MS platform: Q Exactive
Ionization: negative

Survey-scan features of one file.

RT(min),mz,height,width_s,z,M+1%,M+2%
8.52,322.047,2.8e5,12,-,-,-
8.52,371.048,2.3e5,7,-,-,-
8.52,367.016,7.5e4,12,-,-,-
8.52,343.030,6.4e4,24,-,-,-
8.53,127.004,4.3e5,9,-,-,-
8.53,72.993,3.2e5,24,-,-,-
8.53,307.032,2.4e5,6,-,-,-
8.53,222.992,2.0e5,4,-,-,-
8.53,246.020,1.7e5,12,-,-,-
8.53,278.933,1.6e5,6,-,-,-
8.53,364.042,1.5e5,4,-,-,-
8.53,320.063,1.3e5,4,-,-,-
8.53,317.016,1.2e5,13,-,-,-
8.53,332.044,1.1e5,4,-,-,-
8.55,379.034,5.3e4,12,-,-,-
8.55,162.840,5.8e5,7,-,-,-
8.55,245.078,4.1e5,15,1,5,-
8.55,86.001,3.2e5,13,-,-,-
8.55,269.880,2.8e5,10,-,-,-
8.55,246.058,1.9e5,13,-,-,-
8.55,239.004,1.9e5,4,-,-,-
8.55,437.106,1.1e5,4,-,-,-
8.58,196.986,4.8e5,13,-,-,-
8.58,160.842,4.4e5,15,-,-,-
8.58,345.028,4.2e5,7,-,-,-
8.58,363.038,2.6e5,12,-,-,-
8.58,299.022,2.5e5,7,1,7,-
8.58,392.037,2.1e5,12,-,-,-
8.58,237.125,1.9e5,4,-,-,-
8.58,361.058,1.7e5,4,-,-,-
8.60,216.994,5.3e5,13,-,-,-
8.60,228.010,4.5e5,15,-,-,-
8.60,304.037,1.6e5,4,-,-,-
8.60,285.026,1.5e5,4,-,-,-
8.60,261.025,1.2e5,4,-,-,-
8.60,380.065,1.0e5,6,-,-,-
8.62,594.115,5.7e4,13,1,18,-
8.63,134.046,3.7e5,16,-,-,-
8.63,152.996,3.7e5,7,-,-,-
8.63,146.065,1.8e5,6,-,-,-
